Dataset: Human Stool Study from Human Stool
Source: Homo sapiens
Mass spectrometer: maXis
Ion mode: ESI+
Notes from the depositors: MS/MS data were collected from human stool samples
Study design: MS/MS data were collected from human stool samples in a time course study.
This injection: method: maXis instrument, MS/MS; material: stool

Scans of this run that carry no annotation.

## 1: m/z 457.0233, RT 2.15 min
major, above 25% of base peak | 188.065 170.056 145.075
minor, below 25% | 223.067 263.133 189.068 264.109 261.083 195.072 175.108

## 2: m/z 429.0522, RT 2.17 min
major, above 25% of base peak | 138.052 144.064 158.091 231.107 178.045 186.067 196.059
minor, below 25% | 129.103 234.006 188.065

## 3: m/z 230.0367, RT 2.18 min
major, above 25% of base peak | 158.092 143.069 168.075 130.062
minor, below 25% | 146.056 167.069 159.093 144.076 118.062 156.079

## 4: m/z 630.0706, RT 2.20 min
major, above 25% of base peak | 415.064 178.043 196.055 482.966 240.017 435.171 417.058 197.061
minor, below 25% | 451.055 500.989

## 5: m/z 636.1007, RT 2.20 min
major, above 25% of base peak | 383.023 445.021 427.012 444.016 401.037 381.030 196.053
minor, below 25% | 443.022 178.044 382.024

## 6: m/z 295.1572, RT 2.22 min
major, above 25% of base peak | 295.157 195.109 178.048 136.071 177.989 136.034
minor, below 25% | 237.120 158.083 189.042 129.097

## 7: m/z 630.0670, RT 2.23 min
major, above 25% of base peak | 196.055 415.063 178.045 240.011 421.162 435.180 416.062 197.060
minor, below 25% | 389.072 500.974

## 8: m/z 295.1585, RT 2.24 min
major, above 25% of base peak | 295.158 195.107 237.118 178.045 136.072
minor, below 25% | 196.116 133.068 190.012 134.076 119.045

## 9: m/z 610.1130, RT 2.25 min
major, above 25% of base peak | 415.061 218.038 413.212 129.103 389.084 345.093
minor, below 25% | 371.073 187.104 196.055 416.062

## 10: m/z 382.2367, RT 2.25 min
major, above 25% of base peak | 110.070 223.148 178.046 178.127 251.144 129.097 380.179 260.105
minor, below 25% | 218.079 154.083

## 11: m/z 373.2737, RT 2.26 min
major, above 25% of base peak | 129.099 197.162 357.106 224.170
minor, below 25% | 214.186 101.101 198.166 261.139 264.100 110.071

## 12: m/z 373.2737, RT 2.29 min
major, above 25% of base peak | 129.100 178.048 197.160 242.180 225.155
minor, below 25% | 224.172 373.271 152.140 214.184 357.104

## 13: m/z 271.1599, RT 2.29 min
major, above 25% of base peak | 271.159 136.074 226.039
minor, below 25% | 154.084 169.072 171.111 181.103 108.079 216.120 152.070

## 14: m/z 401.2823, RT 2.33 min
major, above 25% of base peak | 365.073 347.063 383.083 401.287 162.051 399.211
minor, below 25% | 366.079 384.084 225.166 303.069

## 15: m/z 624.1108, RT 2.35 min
major, above 25% of base peak | 622.026
minor, below 25% | 540.008 385.071 270.025 447.064 477.985 290.922 429.066 403.088 541.005

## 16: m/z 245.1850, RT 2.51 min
major, above 25% of base peak | 197.069 215.081 198.074 170.060
minor, below 25% | 216.085 179.060 229.099 111.093 168.066 172.102

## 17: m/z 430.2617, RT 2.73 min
major, above 25% of base peak | 143.116 171.112 129.102 228.133
minor, below 25% | 215.139 166.049 203.139 200.101 229.116 110.068

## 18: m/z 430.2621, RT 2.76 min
major, above 25% of base peak | 143.117 171.110 129.098 229.151 414.171 186.083 235.073 173.087 199.179 120.082

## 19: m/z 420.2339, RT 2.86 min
major, above 25% of base peak | 110.071 158.094 214.087 382.136 231.109 253.096 364.124 129.102 136.074 336.127

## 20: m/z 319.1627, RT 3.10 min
major, above 25% of base peak | 299.101 319.163 281.054 271.106 136.038 300.102 299.066
minor, below 25% | 212.094 219.111 301.121

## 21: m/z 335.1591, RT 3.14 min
major, above 25% of base peak | 235.107 335.158
minor, below 25% | 135.055 236.111 120.079 129.102 110.072 180.069 237.122 144.075

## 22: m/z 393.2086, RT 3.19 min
major, above 25% of base peak | 393.206
minor, below 25% | 185.164 129.102 136.074 120.081 373.144 391.177 170.116 110.069 136.041

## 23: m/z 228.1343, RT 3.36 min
major, above 25% of base peak | 181.076 199.086 154.066
minor, below 25% | 182.078 200.088 155.064 126.054 130.065 179.057 128.050

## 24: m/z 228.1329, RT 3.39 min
major, above 25% of base peak | 181.075 154.064 199.085
minor, below 25% | 182.078 200.090 180.068 155.066 130.066 120.079 179.065

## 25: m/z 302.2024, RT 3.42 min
major, above 25% of base peak | 143.118 287.083
minor, below 25% | 132.098 140.070 129.103 121.063 120.080 110.068 283.095 131.066

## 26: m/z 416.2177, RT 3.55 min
major, above 25% of base peak | 273.123 255.112
minor, below 25% | 274.123 138.090 229.156 120.082 159.091 256.110 275.126 416.220

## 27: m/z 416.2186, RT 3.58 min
major, above 25% of base peak | 273.123 255.111
minor, below 25% | 274.125 138.092 136.077 260.091 159.091 416.215 378.084 223.113

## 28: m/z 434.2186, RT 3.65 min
major, above 25% of base peak | 375.145
minor, below 25% | 357.135 376.148 313.108 221.078 207.064 434.213 220.072 377.149 358.138

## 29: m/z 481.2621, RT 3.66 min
major, above 25% of base peak | 481.262 148.039 301.119 319.130 166.049
minor, below 25% | 136.072 108.046 187.069 202.088 129.101

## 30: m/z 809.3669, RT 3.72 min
major, above 25% of base peak | 244.091 343.161 231.095 555.244 216.098 426.199 556.244
minor, below 25% | 573.245 444.212 809.365

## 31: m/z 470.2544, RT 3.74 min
major, above 25% of base peak | 254.117 228.137 272.126
minor, below 25% | 255.120 470.252 227.132 229.141 426.261 408.252 273.131

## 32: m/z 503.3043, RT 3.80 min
major, above 25% of base peak | 136.076 173.127 133.084 120.080 201.120 129.100 395.661 167.078 197.125 130.063

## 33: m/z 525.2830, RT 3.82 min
major, above 25% of base peak | 525.284
minor, below 25% | 412.179 306.143 136.075 200.140 215.137 349.151 187.108 413.174 201.122

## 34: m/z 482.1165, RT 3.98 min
major, above 25% of base peak | 166.049 148.038
minor, below 25% | 167.052 120.043 464.110 466.120 482.117 448.108 299.065 317.074

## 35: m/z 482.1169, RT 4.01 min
major, above 25% of base peak | 166.048 148.038
minor, below 25% | 167.050 482.115 464.104 149.041 299.066 466.124 136.038 120.042

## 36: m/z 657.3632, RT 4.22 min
major, above 25% of base peak | 657.362
minor, below 25% | 317.112 129.102 215.132 171.111 461.211 325.110 110.073 120.082 291.168

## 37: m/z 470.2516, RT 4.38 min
major, above 25% of base peak | 317.112 299.100
minor, below 25% | 281.089 434.229 317.171 180.103 470.251 254.114 315.100 120.081

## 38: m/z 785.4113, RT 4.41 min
major, above 25% of base peak | 785.410
minor, below 25% | 440.142 120.079 317.116 180.100 329.118 782.281 233.167 397.167 326.177

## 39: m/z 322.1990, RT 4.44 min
major, above 25% of base peak | 180.099 124.109 322.201 177.101 277.149 166.084 303.078 108.082 164.066 135.077

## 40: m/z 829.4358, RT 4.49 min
major, above 25% of base peak | 829.436
minor, below 25% | 468.137 440.136 159.070 136.075 134.092 245.117 405.112 181.042 466.173

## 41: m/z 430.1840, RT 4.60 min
major, above 25% of base peak | 266.101 248.089 230.079 267.104 273.121 202.086
minor, below 25% | 249.093 286.103 136.037 157.135

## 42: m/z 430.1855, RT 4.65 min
major, above 25% of base peak | 286.107 133.062 188.069 180.101 268.098 181.107 107.048 273.120 136.037 428.301

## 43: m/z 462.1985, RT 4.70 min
major, above 25% of base peak | 164.070 294.134 180.101 136.076 182.081 221.108 428.085
minor, below 25% | 293.126 165.072 446.095

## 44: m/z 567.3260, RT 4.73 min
major, above 25% of base peak | 180.100 133.085 404.219 111.041 279.137 159.089 155.071 549.284 126.092 305.188

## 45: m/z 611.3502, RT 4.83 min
major, above 25% of base peak | 486.263 345.181 180.100 470.266 133.085 444.206 177.113 471.264 346.185 137.057

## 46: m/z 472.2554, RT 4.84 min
major, above 25% of base peak | 347.170 303.170 180.101 472.255 452.240 434.232 254.115 130.063 420.155 435.232

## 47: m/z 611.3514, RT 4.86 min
major, above 25% of base peak | 133.086 470.262 367.210 180.101 120.079 535.198 355.118 345.175 341.137 609.245

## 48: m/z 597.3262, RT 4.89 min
major, above 25% of base peak | 180.101 275.137
minor, below 25% | 181.105 293.146 276.140 597.331 305.187 294.157 453.134 425.058

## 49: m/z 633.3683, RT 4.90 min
major, above 25% of base peak | 343.163 213.160 120.081 133.085 185.163 326.244 180.100 237.119 344.169 177.111

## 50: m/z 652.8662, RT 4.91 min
major, above 25% of base peak | 482.226 341.149 327.133 483.229 508.204 367.126
minor, below 25% | 342.151 287.137 328.136 289.152

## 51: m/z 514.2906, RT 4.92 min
major, above 25% of base peak | 389.205 514.288 180.101 210.112
minor, below 25% | 390.209 329.181 164.034 164.069 229.153 136.040

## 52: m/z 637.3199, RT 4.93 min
major, above 25% of base peak | 344.171 343.163 637.321 345.174
minor, below 25% | 469.255 512.235 470.257 180.100 346.178 513.235

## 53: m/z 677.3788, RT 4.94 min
major, above 25% of base peak | 674.850 675.354 674.352 133.086 456.209 187.110 180.098 155.066 437.224 263.110

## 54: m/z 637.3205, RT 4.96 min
major, above 25% of base peak | 344.171 343.162 637.319
minor, below 25% | 345.173 469.254 180.099 512.235 319.125 513.239 444.209

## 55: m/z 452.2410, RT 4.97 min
major, above 25% of base peak | 313.117 331.126 438.199 285.121 168.101 228.137
minor, below 25% | 254.114 295.106 150.090 126.090

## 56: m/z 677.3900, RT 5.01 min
major, above 25% of base peak | 133.084 177.110 180.101 111.044 134.084 243.123
minor, below 25% | 305.172 148.075 199.099 287.141

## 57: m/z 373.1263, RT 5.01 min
major, above 25% of base peak | 354.169 313.104 355.170
minor, below 25% | 175.060 174.051 281.080 271.096 170.063 298.106 171.085

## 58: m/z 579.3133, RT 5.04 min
major, above 25% of base peak | 180.101
minor, below 25% | 181.103 275.135 305.186 126.088 229.153

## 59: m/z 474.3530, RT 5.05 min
major, above 25% of base peak | 460.108 291.167 180.101 442.097 317.109 457.138 472.262 220.097 164.071 126.089

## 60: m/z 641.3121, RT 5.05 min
major, above 25% of base peak | 180.100
minor, below 25% | 321.178 319.126 337.137 181.103 303.167 305.184 168.100 641.312 301.151
